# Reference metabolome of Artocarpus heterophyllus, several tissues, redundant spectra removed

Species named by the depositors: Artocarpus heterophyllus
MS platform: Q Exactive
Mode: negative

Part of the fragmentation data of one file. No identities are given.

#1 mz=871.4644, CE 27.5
71.0126 | 143
73.0283 | 46
85.0279 | 37
89.0232 | 154
97.0284 | 33
101.0236 | 121
113.0232 | 33
125.0233 | 41
151.1118 | 88
161.0448 | 31
169.1226 | 554
179.0558 | 44
211.1328 | 30
213.1127 | 93
221.0652 | 32
277.2173 | 165
279.2325 | 38
343.2487 | 30
397.1341 | 59
593.2458 | 42
611.2503 | 31
871.4694 | 999

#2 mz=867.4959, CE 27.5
61.9872 | 40
71.0125 | 154
71.0641 | 38
73.0282 | 36
80.9640 | 35
85.0283 | 41
87.0074 | 54
89.0232 | 129
101.0233 | 90
113.0231 | 60
119.0340 | 52
125.0234 | 63
161.0446 | 45
171.1019 | 999
179.0561 | 36
235.0815 | 48
255.2328 | 472
379.1240 | 158
397.1344 | 343
415.1447 | 63
551.2335 | 37
653.3807 | 30

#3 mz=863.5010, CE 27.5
71.0125 | 221
73.0281 | 42
85.0282 | 47
87.0077 | 42
89.0233 | 170
97.0282 | 27
101.0232 | 141
113.0232 | 80
119.0343 | 47
125.0233 | 49
165.1277 | 57
179.0555 | 25
183.1384 | 444
209.1175 | 59
227.1283 | 66
235.0824 | 30
255.2327 | 663
256.2371 | 55
379.1239 | 30
397.1343 | 153
415.1443 | 41
863.5002 | 999

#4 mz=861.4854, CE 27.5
71.0125 | 328
73.0283 | 68
85.0282 | 69
87.0076 | 68
89.0232 | 284
97.0284 | 142
101.0233 | 246
109.0648 | 327
113.0231 | 128
116.9274 | 119
119.0339 | 69
125.0237 | 110
163.1120 | 194
207.1022 | 999
225.1128 | 587
235.0819 | 85
255.2328 | 849
379.1245 | 67
397.1346 | 693
415.1465 | 162
605.2445 | 66
861.4857 | 588

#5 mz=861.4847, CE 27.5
71.0126 | 232
85.0283 | 67
87.0076 | 78
89.0232 | 105
97.0284 | 139
99.0076 | 274
101.0232 | 114
109.0647 | 46
113.0234 | 78
125.0231 | 85
125.0963 | 81
163.1119 | 102
181.1225 | 206
207.1020 | 701
225.1127 | 999
243.1234 | 332
255.2327 | 762
256.2362 | 51
397.1351 | 123
605.2450 | 183
623.2569 | 79
861.4850 | 751

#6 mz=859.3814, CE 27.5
71.0126 | 482
73.0283 | 191
83.0127 | 73
85.0283 | 300
89.0231 | 137
99.0075 | 162
101.0233 | 457
113.0234 | 223
125.0233 | 107
143.0342 | 43
153.0184 | 42
159.0293 | 44
161.0441 | 154
191.0555 | 41
225.1491 | 45
235.1185 | 651
243.1593 | 172
277.1285 | 359
321.0606 | 41
405.2133 | 82
537.2554 | 999
538.2588 | 92

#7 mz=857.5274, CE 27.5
71.0126 | 999
73.0282 | 75
81.0330 | 63
83.0491 | 73
97.0283 | 129
109.0648 | 649
121.0647 | 49
125.0960 | 56
135.0811 | 82
142.0262 | 74
155.1068 | 66
161.0961 | 48
163.1121 | 367
171.1018 | 163
181.1226 | 150
185.1180 | 62
199.0969 | 396
207.1021 | 842
209.1178 | 104
225.1129 | 346
243.1231 | 47
277.2173 | 257

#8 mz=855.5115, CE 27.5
71.0123 | 38
71.0490 | 53
89.0231 | 29
96.9588 | 37
97.0645 | 29
101.0231 | 21
121.1011 | 23
125.0964 | 38
137.0962 | 52
171.1019 | 132
185.1180 | 56
197.1177 | 66
209.1182 | 24
211.1334 | 55
251.1651 | 120
253.0925 | 155
291.1967 | 352
292.1992 | 21
309.2071 | 999
310.2121 | 66
545.2983 | 27

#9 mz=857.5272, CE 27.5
71.0126 | 865
73.0282 | 106
81.0334 | 74
83.0491 | 87
97.0284 | 134
109.0648 | 722
125.0962 | 87
127.1119 | 74
135.0805 | 99
137.0965 | 63
155.1067 | 70
163.1120 | 395
171.1018 | 283
181.0862 | 53
181.1231 | 167
199.0968 | 999
207.1022 | 791
209.1180 | 86
225.1129 | 362
277.2171 | 180
309.2080 | 63
329.2336 | 59

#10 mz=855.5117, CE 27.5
71.0126 | 86
85.0283 | 118
89.0231 | 46
96.9589 | 150
97.0283 | 50
101.0234 | 75
111.0804 | 84
113.0235 | 50
171.1019 | 344
197.1177 | 388
211.1335 | 190
229.1440 | 88
235.0822 | 109
253.0928 | 396
291.1967 | 360
309.2072 | 975
310.2103 | 86
327.2177 | 999
328.2217 | 67
545.2962 | 54
563.3077 | 52
619.4205 | 50

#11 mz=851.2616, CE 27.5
59.0124 | 40
91.0541 | 128
109.0284 | 288
121.0284 | 363
135.0442 | 999
147.0444 | 78
162.0311 | 45
191.0710 | 47
217.0865 | 356
218.0942 | 150
219.1023 | 119
232.1103 | 58
233.1179 | 99
245.1187 | 63
355.1548 | 393
499.1961 | 53
517.2086 | 63
559.2182 | 573
560.2191 | 74
601.2281 | 44
721.2714 | 46
763.2820 | 171

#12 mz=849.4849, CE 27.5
59.0125 | 151
71.0126 | 140
71.0654 | 51
71.0691 | 44
72.9918 | 45
88.9872 | 32
89.0233 | 82
97.0647 | 60
101.0233 | 119
113.0235 | 54
125.0221 | 26
151.1116 | 127
169.1226 | 307
213.1127 | 63
255.2329 | 529
256.2365 | 66
257.2414 | 34
397.1352 | 66
424.2542 | 48
508.7596 | 26
606.9021 | 31
849.4850 | 999

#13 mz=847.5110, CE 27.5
78.9577 | 35
110.9841 | 30
185.0218 | 22
255.2328 | 999
256.2362 | 68
423.2517 | 311
424.2546 | 28

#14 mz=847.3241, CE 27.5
59.0126 | 999
71.0126 | 228
73.0282 | 60
85.0282 | 126
87.0077 | 46
89.0230 | 48
93.0332 | 41
96.9590 | 40
101.0236 | 81
113.0233 | 129
125.0230 | 69
153.0910 | 57
161.0234 | 41
161.0440 | 83
165.0915 | 54
225.1497 | 61
243.1597 | 246
387.2025 | 678
388.2019 | 50
405.2131 | 103
447.2236 | 417
450.0305 | 41

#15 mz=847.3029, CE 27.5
109.0283 | 58
137.0234 | 288
151.0027 | 134
151.0391 | 58
165.0185 | 999
165.0549 | 41
166.0263 | 440
179.0342 | 219
180.0420 | 545
181.0499 | 454
195.0656 | 723
205.0498 | 49
210.0527 | 107
225.0764 | 645
387.1018 | 65
387.1512 | 66
402.1330 | 51
417.1553 | 594
418.1599 | 48
595.2183 | 550
596.2226 | 69
643.2398 | 164

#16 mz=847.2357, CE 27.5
109.0283 | 196
123.0441 | 107
134.0361 | 83
157.0763 | 125
160.0159 | 63
161.0235 | 75
175.0391 | 98
177.0184 | 213
189.0185 | 417
190.0258 | 111
191.0345 | 87
203.0347 | 56
216.0056 | 55
217.0137 | 310
219.0297 | 120
219.0771 | 91
231.0296 | 92
341.0663 | 991
342.0700 | 81
395.1245 | 181
451.1033 | 999
452.1062 | 108

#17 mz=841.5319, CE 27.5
97.0285 | 23
151.1119 | 43
171.1019 | 32
195.1384 | 45
211.1340 | 20
221.1181 | 23
247.2063 | 63
253.0941 | 36
291.1967 | 812
292.1996 | 80
295.2277 | 85
309.2072 | 999
310.2103 | 82

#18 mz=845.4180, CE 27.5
59.0125 | 287
60.9917 | 67
71.0125 | 223
72.9920 | 65
75.0076 | 67
87.0073 | 78
88.9870 | 318
89.0233 | 216
96.9589 | 59
101.0232 | 136
113.0233 | 63
171.1023 | 61
179.0553 | 72
209.1171 | 61
325.2533 | 74
343.2637 | 61
369.2438 | 77
387.2536 | 186
397.1352 | 86
405.2650 | 262
785.3964 | 999
786.4008 | 139

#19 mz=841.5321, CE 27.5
59.0126 | 29
71.0125 | 34
89.0232 | 22
96.9589 | 48
101.0234 | 27
129.0913 | 31
169.1225 | 22
181.1227 | 32
183.1381 | 22
193.1227 | 20
197.1176 | 64
199.1333 | 38
211.1334 | 146
253.0926 | 131
293.2122 | 128
311.2228 | 999
312.2267 | 71
547.3119 | 28
605.4433 | 28

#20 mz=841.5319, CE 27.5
59.0124 | 31
69.0332 | 26
119.0855 | 77
125.0961 | 44
137.0963 | 162
171.1018 | 626
172.1052 | 45
183.1020 | 27
185.1176 | 126
197.1178 | 34
201.1128 | 51
211.1332 | 25
213.1127 | 39
253.0926 | 103
273.1857 | 42
291.1966 | 224
292.2007 | 31
293.2122 | 35
295.2278 | 281
309.2071 | 999
310.2103 | 159
311.2156 | 55

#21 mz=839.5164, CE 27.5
59.0125 | 61
71.0125 | 48
89.0233 | 38
96.9589 | 251
101.0233 | 52
111.0803 | 86
113.0235 | 36
169.1224 | 51
171.1019 | 45
181.1223 | 33
193.1224 | 29
197.1176 | 465
199.1333 | 56
211.1333 | 207
253.0926 | 273
291.1968 | 149
293.2122 | 124
309.2072 | 567
310.2103 | 47
311.2228 | 999
312.2270 | 71
603.4283 | 37

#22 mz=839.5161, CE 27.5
69.0332 | 27
119.0855 | 74
125.0962 | 41
127.1116 | 22
137.0963 | 136
155.1063 | 22
167.1067 | 22
171.1018 | 581
172.1049 | 24
183.1019 | 32
185.1178 | 126
197.1172 | 20
201.1122 | 47
213.1129 | 34
273.1858 | 62
291.1967 | 221
293.2123 | 45
309.2070 | 999
310.2113 | 77

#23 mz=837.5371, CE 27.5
107.0855 | 23
197.1177 | 87
211.1337 | 20
253.0925 | 59
277.2171 | 135
291.1967 | 209
308.2000 | 32
309.2072 | 174
323.2228 | 999
324.2261 | 61

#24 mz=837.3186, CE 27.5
59.0126 | 128
71.0126 | 141
99.0076 | 98
101.0230 | 58
113.0234 | 74
119.0492 | 825
121.0284 | 58
135.0443 | 145
176.0833 | 87
179.0703 | 58
204.0785 | 244
205.0862 | 84
217.0867 | 107
219.1021 | 999
323.1288 | 58
339.1602 | 177
413.1457 | 172
545.2030 | 61
615.2437 | 214
633.2559 | 537
634.2598 | 84
675.2635 | 63

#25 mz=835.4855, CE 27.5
59.0125 | 162
71.0126 | 143
89.0233 | 69
96.9591 | 86
97.0649 | 68
101.0234 | 84
111.0804 | 160
191.1434 | 69
197.1178 | 834
209.1179 | 247
211.1336 | 149
227.1284 | 68
245.1910 | 146
253.0930 | 369
263.2021 | 140
277.2160 | 65
279.2325 | 80
289.1812 | 674
291.1970 | 325
307.1918 | 877
309.2073 | 999
310.2103 | 68

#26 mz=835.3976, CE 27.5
59.0125 | 94
71.0126 | 84
83.0490 | 52
85.0283 | 23
87.0074 | 20
89.0232 | 69
96.9590 | 23
101.0232 | 70
113.0234 | 40
119.0340 | 22
125.0233 | 30
163.1121 | 43
165.1276 | 25
209.1178 | 999
210.1212 | 54
227.1285 | 147
235.0820 | 21
379.1246 | 27
397.1349 | 195
415.1455 | 55

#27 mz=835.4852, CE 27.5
59.0125 | 129
71.0126 | 125
96.9592 | 66
101.0233 | 105
111.0803 | 200
163.1121 | 89
169.1229 | 89
185.1176 | 86
191.1436 | 131
197.1177 | 999
199.1329 | 64
209.1176 | 236
211.1333 | 156
237.1130 | 72
245.1910 | 164
253.0927 | 347
263.2007 | 106
289.1810 | 863
291.1966 | 378
307.1914 | 832
308.1953 | 77
309.2071 | 940

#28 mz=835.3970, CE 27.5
59.0126 | 297
61.9871 | 434
71.0126 | 999
85.0284 | 74
89.0233 | 174
101.0233 | 207
109.0646 | 68
113.0236 | 90
163.1119 | 68
171.1020 | 144
183.1382 | 79
199.1333 | 126
201.1127 | 111
207.1022 | 244
209.1180 | 446
211.1336 | 627
225.1131 | 260
227.1285 | 378
397.1350 | 344
415.1463 | 97
817.3843 | 98
835.3952 | 172

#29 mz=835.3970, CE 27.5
59.0126 | 297
61.9871 | 434
71.0126 | 999
85.0284 | 74
89.0233 | 174
101.0233 | 207
109.0646 | 68
113.0236 | 90
163.1119 | 68
171.1020 | 144
183.1382 | 79
199.1333 | 126
201.1127 | 111
207.1022 | 244
209.1180 | 446
211.1336 | 627
225.1131 | 260
227.1285 | 378
397.1350 | 344
415.1463 | 97
817.3843 | 98
835.3952 | 172

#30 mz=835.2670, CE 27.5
59.0125 | 75
93.0332 | 21
119.0492 | 999
120.0526 | 31
121.0285 | 22
176.0832 | 41
179.0703 | 30
204.0786 | 148
205.0861 | 67
209.1180 | 41
217.0866 | 68
219.1021 | 821
220.1055 | 47
323.1285 | 26
339.1599 | 535
340.1631 | 52
483.2024 | 79
501.2134 | 28
525.2144 | 42
543.2232 | 174
544.2276 | 32
585.2368 | 29

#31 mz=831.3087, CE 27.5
123.0439 | 71
137.0233 | 32
151.0029 | 49
151.0391 | 174
166.0263 | 136
179.0342 | 999
180.0376 | 51
181.0498 | 137
194.0578 | 761
195.0629 | 46
209.0814 | 831
210.0847 | 40
387.1483 | 75
417.1554 | 196
597.2328 | 20
627.2450 | 226
628.2458 | 32

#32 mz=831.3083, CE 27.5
59.0126 | 31
137.0235 | 100
151.0028 | 207
166.0263 | 681
167.0340 | 45
175.0387 | 33
177.0189 | 32
181.0499 | 904
182.0533 | 29
191.0342 | 31
205.0499 | 44
220.0735 | 29
221.0810 | 45
372.1225 | 51
387.1063 | 110
387.1456 | 248
402.1320 | 105
417.1554 | 999
418.1583 | 79
597.2330 | 79
627.2448 | 333
628.2482 | 40

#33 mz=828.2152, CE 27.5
71.0126 | 55
88.0392 | 655
109.0284 | 54
114.0189 | 61
115.0029 | 113
123.0444 | 46
125.0233 | 341
132.0293 | 999
135.0447 | 58
137.0237 | 68
161.0239 | 91
191.0547 | 55
250.0719 | 906
251.0744 | 68
287.0557 | 52
289.0718 | 285
407.0770 | 354
408.0784 | 38
425.0877 | 328
426.0887 | 47
451.1035 | 103
577.1348 | 193

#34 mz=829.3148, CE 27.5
59.0125 | 92
71.0126 | 56
85.0284 | 35
89.0232 | 28
96.9588 | 36
101.0231 | 35
121.0284 | 121
135.0445 | 28
137.0235 | 34
147.0441 | 29
149.0235 | 636
151.0386 | 38
164.0470 | 505
175.0030 | 38
179.0695 | 61
190.0266 | 112
205.0502 | 176
208.0373 | 38
223.0607 | 999
224.0642 | 36
579.2657 | 37
785.3246 | 57

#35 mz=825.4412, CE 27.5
59.0124 | 217
71.0124 | 195
71.0740 | 347
82.0342 | 115
96.9588 | 337
171.1015 | 255
201.1120 | 222
209.1175 | 999
227.1276 | 207
253.0921 | 227
254.8197 | 125
309.2089 | 250
311.2223 | 542
446.0842 | 129
532.9005 | 158
637.8846 | 146
794.2717 | 155
825.4444 | 354

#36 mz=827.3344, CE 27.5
59.0125 | 164
71.0125 | 190
73.0283 | 42
85.0282 | 49
89.0231 | 134
97.0283 | 40
99.0075 | 81
101.0232 | 103
109.0284 | 97
113.0234 | 95
119.0340 | 51
123.0441 | 66
125.0234 | 85
137.0233 | 47
203.0704 | 59
225.1493 | 38
243.1600 | 211
245.0810 | 49
289.0718 | 194
405.2120 | 66
537.2551 | 999
538.2580 | 108

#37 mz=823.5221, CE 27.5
59.0125 | 202
61.9872 | 99
71.0126 | 231
89.0232 | 156
101.0234 | 206
125.0963 | 345
171.1019 | 226
187.0968 | 182
195.1381 | 166
197.1176 | 93
211.1337 | 323
229.1447 | 171
253.0927 | 612
255.2332 | 190
275.2005 | 100
277.2175 | 817
291.1963 | 242
293.2124 | 888
295.2277 | 502
309.2070 | 450
311.2230 | 999
327.2179 | 852

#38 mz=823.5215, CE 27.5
59.0125 | 30
71.0126 | 75
83.0490 | 39
97.0648 | 32
111.0805 | 32
113.0961 | 45
151.1119 | 209
163.1122 | 32
165.1277 | 237
179.1070 | 79
181.1226 | 278
191.1071 | 151
209.1177 | 999
210.1211 | 47
211.1337 | 40
227.1286 | 50
247.2062 | 54
265.2169 | 33
277.2174 | 93
281.2127 | 32
291.1967 | 126
309.2068 | 375

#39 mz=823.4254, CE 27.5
61.9870 | 140
71.0124 | 178
80.9639 | 205
96.9591 | 352
116.9273 | 323
149.0235 | 140
171.1016 | 247
197.1186 | 198
201.1131 | 203
207.1016 | 187
209.1180 | 999
211.1332 | 142
223.0606 | 444
225.1121 | 204
227.1286 | 245
253.0920 | 275
291.1970 | 213
307.1927 | 311
309.2077 | 608
501.5908 | 138
735.5217 | 136
823.4186 | 418

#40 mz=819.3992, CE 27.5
59.0125 | 999
71.0126 | 34
89.0231 | 22
101.0231 | 25
141.0161 | 525
279.2329 | 68
361.2365 | 46
397.1346 | 114
415.1449 | 22
419.1170 | 22
437.1280 | 45

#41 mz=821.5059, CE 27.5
59.0125 | 66
61.9872 | 104
71.0124 | 57
80.9638 | 76
89.0229 | 50
97.0282 | 28
101.0233 | 66
111.0803 | 77
161.0447 | 35
171.1019 | 40
195.1385 | 89
197.1178 | 384
211.1332 | 81
223.1337 | 56
235.0824 | 30
253.0927 | 240
275.2014 | 93
291.1964 | 234
293.2123 | 999
294.2150 | 74
309.2072 | 621
310.2096 | 50

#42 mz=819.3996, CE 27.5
59.0125 | 999
61.9871 | 55
70.0175 | 29
71.0125 | 38
89.0233 | 21
141.0160 | 578
279.2328 | 70
361.2359 | 51
397.1349 | 125
415.1486 | 20
419.1165 | 24
437.1267 | 36

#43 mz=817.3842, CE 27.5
59.0125 | 999
61.9870 | 98
71.0125 | 23
89.0232 | 22
101.0231 | 27
141.0160 | 576
277.2173 | 58
359.2211 | 44
397.1353 | 121
415.1454 | 29
419.1168 | 23
437.1257 | 41
697.3366 | 23

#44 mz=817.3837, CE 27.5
59.0125 | 999
61.9871 | 113
71.0127 | 29
89.0231 | 24
141.0160 | 534
209.1182 | 35
277.2165 | 54
359.2198 | 46
397.1351 | 107
415.1432 | 23
419.1177 | 22
437.1279 | 44

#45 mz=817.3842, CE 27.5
59.0125 | 999
61.9871 | 95
71.0125 | 27
80.9640 | 21
89.0232 | 21
141.0160 | 535
277.2173 | 67
359.2204 | 44
397.1347 | 123
415.1452 | 25
437.1265 | 38

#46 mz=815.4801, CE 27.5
59.0123 | 54
71.0126 | 46
78.9579 | 161
80.9641 | 33
83.0491 | 29
88.9867 | 80
89.0233 | 43
152.9946 | 61
163.1122 | 25
171.1018 | 88
209.1180 | 999
210.1215 | 51
227.1287 | 86
235.0822 | 43
241.0121 | 92
253.0925 | 65
255.2332 | 105
277.2172 | 795
278.2204 | 78
445.2085 | 34
725.3957 | 101
797.4156 | 99

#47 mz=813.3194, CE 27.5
59.0125 | 74
71.0126 | 33
85.0282 | 22
89.0232 | 20
99.0076 | 22
101.0232 | 21
113.0230 | 20
121.0283 | 101
147.0442 | 40
149.0235 | 662
150.0273 | 20
164.0470 | 542
175.0028 | 37
179.0707 | 53
190.0267 | 89
205.0502 | 128
223.0607 | 999
224.0643 | 51
769.3256 | 45

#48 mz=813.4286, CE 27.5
59.0126 | 161
71.0126 | 90
97.0284 | 96
99.0077 | 133
125.0962 | 73
163.1115 | 115
181.1226 | 142
197.1178 | 146
199.1326 | 59
207.1022 | 470
209.1176 | 89
225.1128 | 999
226.1163 | 64
227.1280 | 73
243.1236 | 172
253.0928 | 79
289.1812 | 53
291.1967 | 252
309.2071 | 501
461.2032 | 273
753.4065 | 398
754.4100 | 85

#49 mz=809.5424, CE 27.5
125.0961 | 27
185.1176 | 75
197.1175 | 22
279.2329 | 66
293.2122 | 999
294.2156 | 79

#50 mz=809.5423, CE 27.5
59.0124 | 20
195.1384 | 128
277.2173 | 165
295.2278 | 999
296.2311 | 76

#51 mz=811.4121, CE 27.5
59.0125 | 217
71.0125 | 77
96.9589 | 82
97.0285 | 126
99.0076 | 118
101.0233 | 82
125.0962 | 114
163.1121 | 131
181.1226 | 235
185.1175 | 92
207.1022 | 549
209.1178 | 230
211.1346 | 75
225.1128 | 999
243.1234 | 133
245.1911 | 108
253.0917 | 102
289.1806 | 507
307.1919 | 408
461.2000 | 198
653.3276 | 64
751.3970 | 195

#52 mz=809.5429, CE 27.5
195.1385 | 123
277.2172 | 151
295.2278 | 999
296.2310 | 68

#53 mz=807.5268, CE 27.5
59.0126 | 145
71.0125 | 114
89.0232 | 81
101.0234 | 107
113.0235 | 48
125.0235 | 35
161.0446 | 31
171.1019 | 433
195.1386 | 173
223.1342 | 46
235.0824 | 36
253.0927 | 261
255.2327 | 305
275.2010 | 35
277.2175 | 152
293.2125 | 691
294.2155 | 49
295.2279 | 999
296.2310 | 98
379.1249 | 54
397.1356 | 150
415.1456 | 33

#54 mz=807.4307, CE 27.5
75.0075 | 356
96.9592 | 616
209.1174 | 339
211.1336 | 999
222.0875 | 363
225.8416 | 364
309.2080 | 597
378.9485 | 332
447.2270 | 354
610.9023 | 316
807.4341 | 406

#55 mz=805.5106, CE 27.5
80.9640 | 38
107.0854 | 38
121.1014 | 22
125.0962 | 23
139.1119 | 34
185.1176 | 34
199.1333 | 27
253.0930 | 30
263.2018 | 31
273.1856 | 31
277.2173 | 150
291.1966 | 999
292.2001 | 61

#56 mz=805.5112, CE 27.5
59.0125 | 28
71.0126 | 25
89.0232 | 21
101.0234 | 23
195.1388 | 74
223.1336 | 55
253.0928 | 153
275.2018 | 52
293.2124 | 999
294.2156 | 61

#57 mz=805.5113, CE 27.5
80.9639 | 30
121.1012 | 89
125.0961 | 52
185.1176 | 119
197.1177 | 31
277.2173 | 57
291.1966 | 999
292.1999 | 79

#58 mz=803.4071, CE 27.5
59.0125 | 97
61.9869 | 27
71.0125 | 97
85.0282 | 29
87.0076 | 29
89.0231 | 72
96.9589 | 83
97.0282 | 25
101.0232 | 67
113.0232 | 34
125.0234 | 51
161.0446 | 30
183.1381 | 80
193.1219 | 26
211.1334 | 999
212.1363 | 53
235.0822 | 26
379.1235 | 35
397.1351 | 217
415.1471 | 37
591.2650 | 25
609.2756 | 34

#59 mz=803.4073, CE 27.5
59.0125 | 105
71.0125 | 98
85.0282 | 21
87.0076 | 23
89.0231 | 83
96.9589 | 30
101.0232 | 70
113.0233 | 40
119.0339 | 26
125.0233 | 38
161.0447 | 23
179.0557 | 23
183.1384 | 72
211.1334 | 999
212.1369 | 45
235.0819 | 24
379.1244 | 37
397.1347 | 203
415.1457 | 47
591.2652 | 26
609.2756 | 38

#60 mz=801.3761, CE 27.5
59.0126 | 315
71.0126 | 999
85.0283 | 79
87.0076 | 83
89.0232 | 247
97.0285 | 93
101.0233 | 201
109.0649 | 259
113.0231 | 92
119.0342 | 86
125.0234 | 121
163.1119 | 139
171.1016 | 103
201.1123 | 89
207.1021 | 651
209.1178 | 107
211.1339 | 74
225.1129 | 570
397.1344 | 183
415.1461 | 189
623.2566 | 314
624.2619 | 106

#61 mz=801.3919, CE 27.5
59.0125 | 673
71.0126 | 599
85.0283 | 135
87.0075 | 181
89.0231 | 455
96.9589 | 128
101.0232 | 374
113.0233 | 204
125.0233 | 143
125.0962 | 147
171.1018 | 559
209.1175 | 152
211.1331 | 180
233.1542 | 554
249.1491 | 285
385.2376 | 225
397.1353 | 274
403.2490 | 498
421.2599 | 277
783.3810 | 999
784.3831 | 161
801.3920 | 826

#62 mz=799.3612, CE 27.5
59.0125 | 999
71.0126 | 461
73.0282 | 389
83.0126 | 138
85.0284 | 83
87.0078 | 90
89.0231 | 147
93.0333 | 101
101.0233 | 495
109.0285 | 74
113.0231 | 176
119.0337 | 64
121.0283 | 117
125.0233 | 98
143.0345 | 82
149.0447 | 129
161.0447 | 258
163.0393 | 124
221.0662 | 133
387.2028 | 141
447.2240 | 435
593.1853 | 258

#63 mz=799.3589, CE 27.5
59.0125 | 483
71.0126 | 999
73.0283 | 81
87.0077 | 75
89.0233 | 279
96.9591 | 101
97.0284 | 111
101.0232 | 229
109.0648 | 258
113.0232 | 134
119.0339 | 78
125.0235 | 118
163.1121 | 158
171.1018 | 110
207.1020 | 723
209.1178 | 118
225.1127 | 500
397.1353 | 260
415.1458 | 202
623.2551 | 378
624.2620 | 113
781.3655 | 195
